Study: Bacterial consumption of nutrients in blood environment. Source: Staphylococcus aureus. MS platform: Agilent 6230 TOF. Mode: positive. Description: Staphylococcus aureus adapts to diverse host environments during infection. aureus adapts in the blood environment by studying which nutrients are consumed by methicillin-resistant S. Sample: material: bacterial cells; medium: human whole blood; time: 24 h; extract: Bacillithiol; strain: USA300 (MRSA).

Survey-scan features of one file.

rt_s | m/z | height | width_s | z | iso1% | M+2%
810 | 631.097 | 1.8e4 | 21 | 2 | 88 | -
810 | 580.311 | 1.7e4 | 13 | 2 | 111 | -
810 | 785.723 | 1.6e4 | 10 | - | - | -
810 | 580.057 | 1.6e4 | 10 | - | - | -
810 | 785.058 | 1.5e4 | 11 | 3 | 127 | -
810 | 579.810 | 1.4e4 | 10 | - | - | -
810 | 648.320 | 1.3e4 | 8 | 2 | 70 | -
810 | 787.066 | 1.2e4 | 8 | 3 | 109 | -
810 | 645.323 | 1.2e4 | 9 | - | - | -
810 | 841.450 | 1.1e4 | 9 | - | - | -
810 | 792.385 | 1.1e4 | 5 | 3 | 108 | -
810 | 857.561 | 1.1e4 | 38 | - | - | -
810 | 631.851 | 1.1e4 | 6 | - | - | -
810 | 397.897 | 1.0e4 | 6 | 3 | 115 | -
810 | 593.294 | 9.4e3 | 6 | - | - | -
810 | 984.187 | 8.8e3 | 4 | - | - | -
810 | 743.888 | 8.8e3 | 5 | - | - | -
810 | 598.714 | 8.6e3 | 5 | - | - | -
810 | 595.309 | 8.0e3 | 7 | - | - | -
811 | 467.248 | 3.6e4 | 10 | - | - | -
811 | 585.056 | 2.5e4 | 11 | 2 | 80 | -
811 | 467.447 | 2.5e4 | 10 | - | - | -
811 | 475.253 | 1.7e4 | 12 | - | - | -
811 | 313.928 | 1.5e4 | 7 | - | - | -
811 | 475.650 | 1.3e4 | 9 | - | - | -
811 | 1147.111 | 1.1e4 | 6 | 2 | 106 | -
811 | 313.986 | 9.3e3 | 12 | - | - | -
811 | 790.378 | 8.4e3 | 7 | 3 | 102 | -
812 | 581.068 | 2.0e4 | 10 | - | - | -
812 | 323.296 | 9.1e3 | 7 | - | - | -
812 | 783.499 | 8.4e3 | 13 | - | - | -
812 | 263.179 | 8.1e3 | 10 | - | - | -
812 | 590.552 | 7.8e3 | 5 | - | - | -
813 | 235.134 | 1.3e4 | 27 | - | - | -
813 | 996.439 | 9.8e3 | 7 | - | - | -
813 | 309.145 | 9.4e3 | 10 | - | - | -
814 | 222.115 | 9.9e3 | 6 | - | - | -
815 | 429.267 | 1.3e4 | 10 | - | - | -
815 | 675.870 | 1.2e4 | 9 | 2 | 78 | -
815 | 338.436 | 9.0e3 | 6 | - | - | -
815 | 193.156 | 7.9e3 | 77 | - | - | -
816 | 269.111 | 5.3e4 | 63 | - | - | -
816 | 562.323 | 1.9e4 | 9 | 3 | 91 | -
817 | 421.997 | 3.5e4 | 11 | 2 | 45 | -
817 | 422.248 | 3.3e4 | 11 | - | - | -
817 | 194.163 | 2.3e4 | 21 | - | - | -
817 | 237.106 | 2.1e4 | 11 | - | - | -
817 | 193.084 | 1.9e4 | 11 | - | - | -
817 | 323.047 | 8.2e3 | 12 | - | - | -
818 | 725.404 | 5.5e4 | 11 | 2 | 83 | -
818 | 483.944 | 3.5e4 | 11 | - | - | -
818 | 736.395 | 3.1e4 | 10 | 2 | 79 | -
818 | 363.462 | 2.0e4 | 11 | - | - | -
818 | 744.372 | 1.5e4 | 14 | - | - | -
818 | 484.612 | 1.4e4 | 9 | - | - | -
818 | 747.384 | 1.4e4 | 15 | 2 | 85 | -
818 | 744.883 | 8.8e3 | 7 | - | - | -
818 | 556.291 | 8.1e3 | 13 | - | - | -
819 | 363.212 | 3.0e4 | 10 | 2 | 30 | -
819 | 614.350 | 2.1e4 | 12 | 3 | 89 | -
819 | 285.279 | 1.4e4 | 10 | - | - | -
819 | 335.300 | 1.2e4 | 9 | - | - | -
819 | 222.112 | 1.1e4 | 15 | - | - | -
819 | 198.113 | 1.1e4 | 54 | - | - | -
819 | 593.561 | 1.0e4 | 10 | 2 | 106 | -
819 | 461.772 | 9.5e3 | 6 | - | - | -
820 | 461.019 | 3.7e4 | 11 | 2 | 56 | -
820 | 593.810 | 1.3e4 | 12 | 2 | 56 | -
820 | 236.094 | 1.1e4 | 6 | - | - | -
820 | 788.872 | 9.9e3 | 16 | - | - | -
820 | 270.117 | 9.2e3 | 8 | - | - | -
820 | 113.048 | 8.5e3 | 38 | - | - | -
821 | 461.271 | 3.7e4 | 12 | - | - | -
821 | 756.403 | 1.6e4 | 32 | - | - | -
821 | 788.620 | 9.6e3 | 15 | 2 | 81 | -
821 | 203.100 | 9.6e3 | 18 | - | - | -
821 | 631.501 | 9.1e3 | 10 | - | - | -
821 | 323.042 | 8.5e3 | 15 | - | - | -
822 | 233.077 | 1.5e4 | 31 | - | - | -
822 | 285.100 | 1.2e4 | 17 | - | - | -
822 | 857.659 | 1.0e4 | 23 | - | - | -
822 | 356.965 | 8.7e3 | 7 | - | - | -
822 | 756.281 | 8.0e3 | 11 | - | - | -
823 | 307.108 | 1.4e4 | 8 | - | - | -
823 | 479.029 | 1.1e4 | 9 | - | - | -
823 | 478.779 | 9.1e3 | 7 | - | - | -
823 | 272.092 | 8.6e3 | 29 | - | - | -
824 | 251.119 | 2.0e4 | 10 | - | - | -
824 | 295.208 | 1.7e4 | 61 | - | - | -
824 | 287.094 | 1.5e4 | 158 | - | - | -
824 | 756.167 | 1.2e4 | 11 | - | - | -
824 | 280.197 | 1.0e4 | 10 | - | - | -
824 | 459.388 | 8.8e3 | 20 | - | - | -
825 | 84.995 | 1.5e4 | 11 | - | - | -
826 | 196.089 | 1.2e4 | 32 | - | - | -
826 | 281.140 | 8.7e3 | 8 | - | - | -
827 | 857.461 | 1.2e4 | 12 | - | - | -
827 | 608.921 | 9.3e3 | 8 | - | - | -
827 | 349.311 | 8.0e3 | 9 | - | - | -
828 | 279.138 | 1.2e4 | 9 | - | - | -
828 | 831.917 | 8.0e3 | 26 | - | - | -
828 | 276.084 | 7.8e3 | 23 | - | - | -
829 | 235.134 | 1.4e4 | 6 | - | - | -
829 | 546.300 | 1.1e4 | 16 | - | - | -
829 | 857.757 | 8.0e3 | 54 | - | - | -
830 | 248.095 | 1.2e4 | 25 | - | - | -
830 | 779.783 | 1.2e4 | 9 | - | - | -
830 | 115.081 | 1.0e4 | 8 | - | - | -
830 | 608.711 | 8.4e3 | 8 | - | - | -
830 | 609.120 | 7.9e3 | 8 | - | - | -
831 | 310.212 | 1.4e4 | 13 | - | - | -
831 | 273.081 | 8.0e3 | 6 | - | - | -
831 | 760.897 | 7.9e3 | 9 | - | - | -
832 | 171.088 | 1.3e4 | 12 | - | - | -
832 | 438.382 | 8.5e3 | 35 | - | - | -
832 | 783.499 | 8.4e3 | 77 | - | - | -
832 | 693.341 | 8.2e3 | 8 | - | - | -
832 | 389.027 | 8.0e3 | 11 | - | - | -
832 | 142.077 | 7.9e3 | 17 | - | - | -
833 | 177.089 | 1.8e4 | 44 | - | - | -
833 | 263.094 | 1.4e4 | 19 | - | - | -
833 | 235.113 | 1.4e4 | 13 | - | - | -
833 | 266.161 | 1.1e4 | 17 | - | - | -
833 | 647.360 | 1.0e4 | 11 | 3 | 108 | -
833 | 486.024 | 1.0e4 | 9 | - | - | -
833 | 355.706 | 9.8e3 | 8 | - | - | -
833 | 268.252 | 9.4e3 | 18 | - | - | -
834 | 445.288 | 1.3e4 | 13 | - | - | -
834 | 355.709 | 1.1e4 | 10 | - | - | -
835 | 228.101 | 2.2e4 | 38 | - | - | -
835 | 203.099 | 9.1e3 | 9 | - | - | -
835 | 355.962 | 8.4e3 | 8 | - | - | -
835 | 952.510 | 8.1e3 | 39 | - | - | -
836 | 235.117 | 1.4e4 | 8 | - | - | -
836 | 633.346 | 8.8e3 | 11 | - | - | -
837 | 254.238 | 3.1e4 | 14 | - | - | -
837 | 281.249 | 1.2e4 | 16 | - | - | -
837 | 464.523 | 1.1e4 | 13 | 2 | 81 | -
837 | 263.174 | 8.3e3 | 26 | - | - | -
838 | 231.108 | 2.7e4 | 11 | - | - | -
838 | 189.059 | 1.1e4 | 82 | - | - | -
838 | 632.031 | 1.1e4 | 16 | 3 | 127 | -
838 | 246.126 | 1.0e4 | 17 | - | - | -
838 | 254.110 | 9.1e3 | 17 | - | - | -
838 | 779.870 | 8.4e3 | 36 | - | - | -
838 | 313.995 | 7.9e3 | 28 | - | - | -
839 | 311.151 | 2.1e4 | 146 | - | - | -
839 | 223.091 | 1.8e4 | 14 | - | - | -
839 | 112.553 | 1.5e4 | 106 | - | - | -
839 | 270.113 | 1.1e4 | 79 | - | - | -
839 | 464.776 | 1.1e4 | 11 | - | - | -
839 | 281.142 | 1.0e4 | 9 | - | - | -
840 | 228.198 | 9.4e3 | 145 | - | - | -
840 | 394.249 | 9.3e3 | 40 | - | - | -
842 | 127.069 | 2.6e4 | 80 | - | - | -
842 | 115.082 | 1.0e4 | 14 | - | - | -
843 | 262.101 | 1.0e4 | 52 | - | - | -
843 | 153.074 | 9.0e3 | 38 | - | - | -
843 | 135.015 | 7.9e3 | 64 | - | - | -
844 | 302.968 | 1.1e4 | 10 | - | - | -
844 | 327.129 | 1.1e4 | 16 | - | - | -
845 | 200.034 | 8.9e3 | 9 | - | - | -
845 | 831.818 | 8.5e3 | 22 | - | - | -
846 | 233.080 | 1.5e4 | 26 | - | - | -
847 | 563.314 | 1.2e4 | 13 | - | - | -
847 | 232.104 | 9.5e3 | 22 | - | - | -
848 | 171.087 | 1.3e4 | 12 | - | - | -
848 | 450.654 | 1.1e4 | 13 | - | - | -
848 | 563.563 | 9.5e3 | 10 | - | - | -
848 | 451.053 | 8.1e3 | 14 | - | - | -
849 | 450.857 | 1.2e4 | 12 | - | - | -
849 | 285.101 | 1.2e4 | 18 | - | - | -
849 | 302.971 | 1.2e4 | 48 | - | - | -
849 | 238.120 | 8.1e3 | 9 | - | - | -
850 | 247.193 | 1.2e4 | 21 | - | - | -
850 | 238.115 | 9.1e3 | 29 | - | - | -
850 | 272.096 | 7.8e3 | 9 | - | - | -
851 | 182.113 | 1.6e4 | 54 | - | - | -
851 | 151.627 | 1.3e4 | 20 | - | - | -
851 | 265.177 | 1.1e4 | 67 | - | - | -
851 | 158.080 | 7.9e3 | 46 | - | - | -
853 | 84.995 | 1.5e4 | 8 | - | - | -
853 | 170.074 | 1.0e4 | 88 | - | - | -
854 | 236.090 | 1.0e4 | 8 | - | - | -
855 | 127.033 | 3.7e4 | 80 | - | - | -
855 | 297.281 | 1.3e4 | 20 | - | - | -
855 | 216.077 | 8.3e3 | 9 | - | - | -
857 | 779.787 | 1.2e4 | 15 | - | - | -
857 | 213.146 | 9.8e3 | 144 | - | - | -
859 | 246.067 | 1.5e4 | 6 | - | - | -
859 | 290.233 | 7.9e3 | 15 | - | - | -
860 | 225.210 | 1.2e4 | 14 | - | - | -
860 | 309.143 | 1.2e4 | 18 | - | - | -
860 | 327.122 | 1.1e4 | 13 | - | - | -
860 | 251.176 | 9.4e3 | 10 | - | - | -
861 | 216.074 | 9.0e3 | 6 | - | - | -
861 | 607.320 | 8.0e3 | 9 | - | - | -
861 | 179.541 | 7.9e3 | 58 | - | - | -
862 | 266.153 | 1.3e4 | 27 | - | - | -
862 | 279.139 | 1.3e4 | 18 | - | - | -
862 | 302.967 | 9.7e3 | 8 | - | - | -
863 | 486.263 | 9.3e3 | 21 | - | - | -
863 | 238.115 | 9.2e3 | 14 | - | - | -
864 | 269.114 | 4.0e4 | 13 | - | - | -
864 | 76.038 | 1.8e4 | 84 | - | - | -
865 | 488.867 | 1.9e4 | 16 | - | - | -
865 | 407.556 | 1.5e4 | 16 | - | - | -
865 | 756.403 | 8.5e3 | 13 | - | - | -
865 | 610.832 | 8.3e3 | 13 | - | - | -
865 | 216.080 | 7.9e3 | 6 | - | - | -
866 | 489.063 | 2.4e4 | 15 | - | - | -
866 | 687.850 | 1.1e4 | 18 | 2 | 119 | -
866 | 323.177 | 7.9e3 | 16 | - | - | -
867 | 489.252 | 2.2e4 | 8 | - | - | -
867 | 407.723 | 2.2e4 | 14 | 3 | 42 | -
867 | 307.263 | 1.5e4 | 19 | - | - | -
867 | 249.105 | 1.5e4 | 74 | - | - | -
867 | 688.101 | 1.4e4 | 17 | 2 | 60 | -
867 | 235.115 | 1.4e4 | 17 | - | - | -
867 | 611.077 | 1.2e4 | 14 | - | - | -
867 | 489.464 | 1.1e4 | 16 | - | - | -
867 | 297.149 | 8.1e3 | 8 | - | - | -
868 | 407.890 | 1.5e4 | 16 | - | - | -
868 | 307.113 | 1.3e4 | 47 | - | - | -
868 | 285.106 | 1.3e4 | 11 | - | - | -
869 | 223.092 | 1.6e4 | 5 | - | - | -
869 | 295.206 | 1.6e4 | 35 | - | - | -
869 | 188.056 | 8.9e3 | 23 | - | - | -
870 | 779.692 | 1.3e4 | 27 | - | - | -
870 | 611.324 | 8.8e3 | 16 | - | - | -
871 | 246.070 | 1.6e4 | 34 | - | - | -
871 | 779.608 | 1.4e4 | 4 | - | - | -
872 | 285.101 | 1.2e4 | 9 | - | - | -
872 | 779.776 | 1.2e4 | 15 | - | - | -
872 | 603.312 | 9.9e3 | 18 | - | - | -
872 | 113.048 | 8.4e3 | 57 | - | - | -
873 | 177.093 | 1.7e4 | 11 | - | - | -
873 | 198.116 | 1.3e4 | 36 | - | - | -
874 | 182.092 | 1.6e4 | 23 | - | - | -
874 | 172.087 | 8.1e3 | 23 | - | - | -
875 | 265.111 | 2.5e4 | 50 | - | - | -
875 | 603.114 | 1.1e4 | 18 | - | - | -
875 | 272.092 | 9.7e3 | 82 | - | - | -
875 | 216.072 | 9.1e3 | 8 | - | - | -
876 | 293.146 | 2.0e4 | 46 | - | - | -
876 | 264.213 | 1.1e4 | 6 | - | - | -
876 | 170.075 | 1.0e4 | 36 | - | - | -
876 | 262.103 | 9.9e3 | 11 | - | - | -
877 | 104.059 | 7.8e3 | 71 | - | - | -
878 | 317.130 | 1.5e4 | 24 | - | - | -
878 | 233.084 | 1.4e4 | 52 | - | - | -
880 | 410.990 | 1.2e4 | 114 | - | - | -
880 | 200.032 | 8.9e3 | 12 | - | - | -
880 | 323.167 | 7.9e3 | 10 | - | - | -
881 | 279.143 | 1.2e4 | 10 | - | - | -
881 | 263.167 | 9.4e3 | 9 | - | - | -
881 | 323.044 | 8.3e3 | 40 | - | - | -
882 | 322.187 | 1.4e4 | 9 | - | - | -
882 | 159.007 | 9.9e3 | 30 | - | - | -
883 | 266.153 | 1.3e4 | 23 | - | - | -
883 | 236.091 | 9.7e3 | 22 | - | - | -
883 | 857.754 | 7.9e3 | 17 | - | - | -
884 | 278.213 | 1.7e4 | 138 | - | - | -
884 | 235.115 | 1.6e4 | 7 | - | - | -
884 | 285.102 | 1.2e4 | 35 | - | - | -
884 | 250.104 | 9.0e3 | 10 | - | - | -
885 | 196.091 | 1.3e4 | 71 | - | - | -
885 | 263.170 | 9.3e3 | 56 | - | - | -
886 | 265.117 | 2.5e4 | 14 | - | - | -
886 | 251.122 | 2.2e4 | 138 | - | - | -
886 | 196.094 | 1.2e4 | 7 | - | - | -
886 | 191.062 | 8.5e3 | 6 | - | - | -
887 | 223.096 | 1.7e4 | 12 | - | - | -
887 | 327.126 | 1.0e4 | 15 | - | - | -
888 | 264.220 | 1.6e4 | 20 | - | - | -
888 | 142.076 | 8.5e3 | 54 | - | - | -
888 | 276.081 | 7.9e3 | 8 | - | - | -
890 | 964.472 | 1.0e4 | 97 | - | - | -
890 | 246.124 | 9.6e3 | 14 | - | - | -
891 | 205.060 | 1.4e4 | 57 | - | - | -
891 | 410.977 | 1.3e4 | 14 | - | - | -
891 | 172.031 | 1.3e4 | 92 | - | - | -
891 | 718.380 | 1.3e4 | 27 | - | - | -
891 | 574.912 | 1.1e4 | 21 | - | - | -
891 | 216.074 | 9.3e3 | 28 | - | - | -
892 | 410.513 | 9.9e3 | 22 | - | - | -
893 | 322.194 | 1.4e4 | 14 | - | - | -
893 | 281.144 | 1.0e4 | 28 | - | - | -
893 | 200.032 | 8.5e3 | 6 | - | - | -
893 | 952.509 | 8.0e3 | 60 | - | - | -
894 | 478.930 | 2.9e4 | 18 | 2 | 31 | -
894 | 574.512 | 2.1e4 | 19 | - | - | -
894 | 478.764 | 1.7e4 | 17 | - | - | -
894 | 410.656 | 1.6e4 | 17 | - | - | -
895 | 295.154 | 2.7e4 | 126 | - | - | -
895 | 717.885 | 1.7e4 | 22 | - | - | -
895 | 718.137 | 1.5e4 | 22 | - | - | -
895 | 574.313 | 1.4e4 | 20 | - | - | -
896 | 479.096 | 2.5e4 | 18 | - | - | -
896 | 574.712 | 1.9e4 | 19 | - | - | -
896 | 265.176 | 1.3e4 | 52 | - | - | -
896 | 717.635 | 1.0e4 | 19 | - | - | -
897 | 203.064 | 1.8e4 | 37 | - | - | -
897 | 295.206 | 1.7e4 | 56 | - | - | -
898 | 479.262 | 1.6e4 | 21 | - | - | -
898 | 235.116 | 1.4e4 | 10 | - | - | -
898 | 410.799 | 1.4e4 | 19 | - | - | -
899 | 238.116 | 9.8e3 | 22 | - | - | -
899 | 191.059 | 7.9e3 | 11 | - | - | -
900 | 252.986 | 1.5e4 | 28 | - | - | -
900 | 279.143 | 1.3e4 | 7 | - | - | -
900 | 297.148 | 9.0e3 | 13 | - | - | -
901 | 182.070 | 1.7e4 | 18 | - | - | -
901 | 262.101 | 1.0e4 | 20 | - | - | -
902 | 115.082 | 9.9e3 | 14 | - | - | -
903 | 309.141 | 1.2e4 | 31 | - | - | -
903 | 357.277 | 9.9e3 | 9 | - | - | -
903 | 236.086 | 9.1e3 | 8 | - | - | -
903 | 273.088 | 8.1e3 | 5 | - | - | -
904 | 219.058 | 9.5e3 | 13 | - | - | -
904 | 779.865 | 9.0e3 | 13 | - | - | -
904 | 216.078 | 8.7e3 | 13 | - | - | -
904 | 351.186 | 8.2e3 | 20 | - | - | -
906 | 231.110 | 2.8e4 | 127 | - | - | -
906 | 322.192 | 1.7e4 | 39 | - | - | -
906 | 112.551 | 1.3e4 | 5 | - | - | -
906 | 249.185 | 1.3e4 | 101 | - | - | -
906 | 189.062 | 1.0e4 | 13 | - | - | -
906 | 302.967 | 9.2e3 | 15 | - | - | -
907 | 76.036 | 1.9e4 | 68 | - | - | -
907 | 281.150 | 1.1e4 | 18 | - | - | -
908 | 182.094 | 1.6e4 | 9 | - | - | -
908 | 277.141 | 9.5e3 | 10 | - | - | -
909 | 249.106 | 1.5e4 | 49 | - | - | -
909 | 200.036 | 1.0e4 | 21 | - | - | -
909 | 779.875 | 9.1e3 | 50 | - | - | -
909 | 254.108 | 7.9e3 | 25 | - | - | -
910 | 173.079 | 5.3e4 | 254 | - | - | -
910 | 293.148 | 1.9e4 | 16 | - | - | -
911 | 270.116 | 8.8e3 | 10 | - | - | -
912 | 265.117 | 2.3e4 | 10 | - | - | -
912 | 383.153 | 2.2e4 | 85 | - | - | -
912 | 192.051 | 1.6e4 | 9 | - | - | -
912 | 222.113 | 1.1e4 | 29 | - | - | -
912 | 238.117 | 9.5e3 | 12 | - | - | -
912 | 323.168 | 8.3e3 | 4 | - | - | -
913 | 779.693 | 1.6e4 | 29 | - | - | -
914 | 246.079 | 1.7e4 | 10 | - | - | -
914 | 857.560 | 1.3e4 | 117 | - | - | -
914 | 307.118 | 1.1e4 | 16 | - | - | -
915 | 293.143 | 2.0e4 | 23 | - | - | -
915 | 172.087 | 7.8e3 | 21 | - | - | -
916 | 285.106 | 1.2e4 | 20 | - | - | -
916 | 783.496 | 8.8e3 | 27 | - | - | -
916 | 857.750 | 8.3e3 | 15 | - | - | -
917 | 215.118 | 2.2e4 | 114 | - | - | -
917 | 857.661 | 1.0e4 | 88 | - | - | -
917 | 714.801 | 1.0e4 | 10 | - | - | -
917 | 857.759 | 9.0e3 | 31 | - | - | -
917 | 714.883 | 8.1e3 | 13 | - | - | -
918 | 756.406 | 9.2e3 | 28 | - | - | -
919 | 182.069 | 1.6e4 | 9 | - | - | -
919 | 171.088 | 1.5e4 | 49 | - | - | -
919 | 281.151 | 1.1e4 | 13 | - | - | -
919 | 189.062 | 1.1e4 | 24 | - | - | -
919 | 254.107 | 8.0e3 | 12 | - | - | -
920 | 250.182 | 2.8e4 | 123 | - | - | -
920 | 235.116 | 1.5e4 | 16 | - | - | -
920 | 309.140 | 1.3e4 | 22 | - | - | -
920 | 779.782 | 1.3e4 | 57 | - | - | -
921 | 279.136 | 1.1e4 | 7 | - | - | -
921 | 170.074 | 9.6e3 | 13 | - | - | -
921 | 272.092 | 9.1e3 | 17 | - | - | -
921 | 765.199 | 7.9e3 | 24 | - | - | -
922 | 765.399 | 9.5e3 | 23 | - | - | -
923 | 857.247 | 1.2e4 | 8 | - | - | -
923 | 327.122 | 9.2e3 | 10 | - | - | -
924 | 271.111 | 1.9e4 | 49 | - | - | -
924 | 182.114 | 1.5e4 | 5 | - | - | -
924 | 857.462 | 1.3e4 | 18 | - | - | -
924 | 952.623 | 7.9e3 | 113 | - | - | -
928 | 178.125 | 3.3e4 | 144 | - | - | -
928 | 857.666 | 1.2e4 | 9 | - | - | -
928 | 113.050 | 9.0e3 | 12 | - | - | -
929 | 238.115 | 9.6e3 | 16 | - | - | -
930 | 248.092 | 1.3e4 | 31 | - | - | -
932 | 323.046 | 9.4e3 | 15 | - | - | -
932 | 191.058 | 8.9e3 | 26 | - | - | -
933 | 104.059 | 9.4e3 | 28 | - | - | -
934 | 237.110 | 2.4e4 | 129 | - | - | -
934 | 188.058 | 1.0e4 | 69 | - | - | -
935 | 132.100 | 1.4e4 | 106 | - | - | -
935 | 270.111 | 1.2e4 | 41 | - | - | -
935 | 291.106 | 8.1e3 | 9 | - | - | -
936 | 182.095 | 1.9e4 | 10 | - | - | -
936 | 198.115 | 1.6e4 | 58 | - | - | -
936 | 171.079 | 1.3e4 | 10 | - | - | -
937 | 222.112 | 1.3e4 | 4 | - | - | -
938 | 143.064 | 5.3e4 | 159 | - | - | -
938 | 188.060 | 1.2e4 | 7 | - | - | -
